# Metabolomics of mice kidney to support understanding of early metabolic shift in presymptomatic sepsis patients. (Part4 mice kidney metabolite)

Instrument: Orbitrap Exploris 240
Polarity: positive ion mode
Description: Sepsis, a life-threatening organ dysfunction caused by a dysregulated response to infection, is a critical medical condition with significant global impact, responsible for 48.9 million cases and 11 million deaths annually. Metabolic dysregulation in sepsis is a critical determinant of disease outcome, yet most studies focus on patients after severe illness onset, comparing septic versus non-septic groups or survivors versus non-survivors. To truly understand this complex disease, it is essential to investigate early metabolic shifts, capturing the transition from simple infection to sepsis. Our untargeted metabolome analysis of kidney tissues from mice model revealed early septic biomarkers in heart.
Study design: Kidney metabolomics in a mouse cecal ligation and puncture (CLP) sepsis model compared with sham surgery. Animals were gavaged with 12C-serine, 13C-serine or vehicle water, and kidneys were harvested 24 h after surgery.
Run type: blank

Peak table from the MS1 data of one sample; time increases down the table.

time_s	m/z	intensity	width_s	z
407	130.123	3.4e4	32	-
407	216.123	3.1e4	3	-
407	257.186	3.0e4	5	-
407	127.087	2.7e4	27	-
407	215.125	2.3e5	6	-
407	311.686	1.2e5	3	-
407	402.270	1.0e5	3	-
407	173.081	9.9e4	3	-
407	267.084	9.4e4	3	-
407	622.365	8.9e4	3	-
407	91.054	5.7e4	4	-
407	227.091	5.4e4	3	-
407	105.070	5.2e4	6	-
407	224.956	4.3e4	43	-
407	175.132	3.3e4	12	-
408	193.143	4.8e5	6	1
408	117.091	2.0e5	8	-
408	400.218	1.4e5	2	-
408	139.123	8.5e4	3	-
408	107.967	2.6e4	14	-
408	253.216	2.5e4	8	-
409	188.093	2.5e5	3	-
409	88.021	1.8e5	4	-
409	311.207	1.7e5	4	-
409	328.233	1.6e5	4	-
409	297.217	1.1e5	3	-
409	89.079	2.6e4	4	-
409	504.302	2.4e5	3	-
409	350.217	1.8e5	3	-
409	131.052	1.2e5	3	-
409	127.075	1.1e5	39	-
409	283.152	7.8e4	10	-
409	211.094	7.6e4	59	-
409	134.996	3.8e4	77	-
409	207.138	2.8e4	5	-
410	304.696	2.8e5	3	-
410	296.183	1.6e5	3	-
410	333.699	1.2e5	3	-
410	342.212	1.2e5	3	-
410	203.128	9.9e4	4	-
410	143.070	6.0e4	27	-
410	281.248	3.0e4	82	-
410	135.117	2.4e4	3	-
411	153.091	2.9e5	7	-
411	125.096	2.4e5	20	-
411	152.107	2.2e5	4	-
411	202.144	2.0e5	4	-
411	142.123	1.9e5	4	-
411	135.080	1.9e5	4	-
411	231.123	9.2e4	3	-
411	124.112	8.2e4	3	-
411	182.118	7.4e4	5	-
411	246.170	4.5e4	6	-
411	181.085	3.7e4	8	-
411	79.054	3.7e4	4	-
411	274.165	3.3e4	4	-
411	260.149	3.2e4	8	-
411	232.154	2.8e5	4	-
411	214.144	2.2e5	3	-
411	154.123	1.5e5	6	-
411	446.296	8.4e4	6	-
411	254.138	7.2e4	7	-
411	111.055	4.0e4	83	-
411	269.211	3.1e4	79	-
411	212.127	3.0e4	12	-
411	279.101	2.5e4	7	-
412	109.101	3.6e5	6	-
412	364.226	1.6e5	3	-
412	444.244	1.5e5	3	-
412	210.089	1.5e5	5	-
412	187.133	1.4e5	5	-
412	242.115	1.4e5	4	-
412	355.712	1.1e5	2	-
412	193.083	7.0e4	7	-
412	111.044	5.7e4	15	-
412	229.106	5.5e4	7	-
412	95.049	4.1e4	53	-
412	241.105	3.8e4	44	-
412	177.127	3.6e4	7	-
412	251.149	3.3e4	3	-
412	119.019	2.9e4	81	-
412	111.117	2.6e4	6	-
413	326.709	4.4e5	3	2
413	335.223	2.3e5	3	-
413	548.328	1.8e5	3	-
413	318.196	1.7e5	3	-
413	287.148	1.0e5	10	-
413	83.060	1.0e5	89	-
413	255.120	9.6e4	12	-
413	67.054	6.3e4	16	-
413	212.165	4.7e4	11	-
413	211.144	4.3e4	8	-
413	70.048	4.0e4	91	-
413	372.259	1.7e5	5	-
413	258.134	1.6e5	3	-
413	125.060	4.8e4	31	-
413	213.148	4.0e4	10	-
413	394.244	3.6e4	4	-
413	168.138	3.4e4	17	-
413	133.101	3.3e4	12	-
413	512.796	3.2e4	12	-
414	95.085	4.7e5	5	-
414	140.107	4.2e5	3	-
414	283.106	3.2e5	3	-
414	112.112	1.6e5	3	-
414	163.039	5.8e4	16	-
414	103.050	5.1e4	94	-
414	192.102	4.6e4	14	-
414	133.962	4.3e4	42	-
414	104.071	4.1e4	93	-
414	336.931	3.5e4	21	-
414	600.698	3.3e4	9	-
415	348.722	4.8e5	3	-
415	357.236	4.6e5	3	2
415	386.239	1.5e5	3	-
415	237.170	1.2e5	9	-
415	490.323	6.3e4	5	-
415	257.137	5.8e4	7	-
415	157.083	5.0e4	31	-
415	246.862	4.6e4	93	-
415	454.767	3.8e4	48	-
415	431.777	3.5e4	82	-
415	141.031	3.4e4	3	-
415	71.085	3.3e4	84	-
415	230.890	3.0e4	15	-
415	522.753	2.8e4	9	-
415	173.081	1.9e5	3	-
415	234.134	1.3e5	3	-
415	311.244	7.9e4	3	-
415	339.142	6.0e4	3	-
415	299.149	6.0e4	5	-
415	205.047	3.3e4	52	-
416	198.113	4.2e4	25	-
417	370.736	3.9e5	3	-
417	298.163	3.1e5	3	-
417	258.170	1.5e5	3	-
417	408.252	1.5e5	3	-
417	87.044	1.4e5	24	-
417	201.112	1.0e5	5	-
417	223.094	6.8e4	35	-
417	141.000	5.5e4	95	-
417	175.036	5.3e4	341	-
417	148.973	4.2e4	44	-
417	294.179	4.7e5	3	-
417	227.175	4.6e5	3	-
417	740.464	2.9e5	3	1
417	272.197	2.7e5	3	-
417	416.285	1.1e5	5	-
417	177.112	1.1e5	3	-
417	210.149	7.9e4	3	-
417	216.100	7.5e4	7	-
417	243.122	6.9e4	12	-
417	248.126	5.9e4	7	-
417	182.154	5.8e4	3	-
418	453.344	4.0e5	3	1
418	115.075	3.5e5	4	-
418	182.190	2.5e5	3	-
418	636.381	1.1e5	3	-
418	199.096	9.0e4	11	-
418	933.288	7.8e4	4	-
418	933.583	7.4e4	4	-
418	198.149	6.6e4	9	-
418	280.152	6.2e4	7	-
418	166.086	5.4e4	24	-
418	138.091	2.9e4	27	-
419	392.749	2.2e5	3	-
419	430.265	1.6e5	3	-
419	933.463	9.9e4	5	-
419	213.146	9.8e4	3	-
419	236.072	9.2e4	80	-
419	151.075	8.8e4	5	-
419	139.075	8.1e4	45	-
419	260.186	8.0e4	3	-
419	933.642	5.9e4	3	-
419	180.102	5.3e4	16	-
419	242.175	5.2e4	3	-
419	296.899	3.6e4	54	-
419	148.977	3.4e4	3	-
419	784.491	1.6e5	3	-
419	281.196	1.3e5	7	-
419	933.526	8.6e4	5	-
419	202.180	3.4e4	4	-
420	426.213	2.4e5	2	-
420	242.223	2.3e5	3	-
420	342.189	1.8e5	3	-
420	452.278	1.3e5	3	-
420	460.312	9.4e4	4	-
420	173.081	8.6e4	3	-
420	352.160	6.5e4	3	-
420	203.053	4.8e4	57	-
420	207.138	3.2e4	5	-
421	195.099	4.3e5	3	-
421	277.128	3.7e5	3	-
421	252.207	3.2e5	3	-
421	299.110	2.5e5	3	-
421	294.155	1.9e5	3	-
421	240.121	1.8e5	3	-
421	197.078	1.2e5	3	-
421	175.096	9.5e4	5	-
421	157.086	9.4e4	5	-
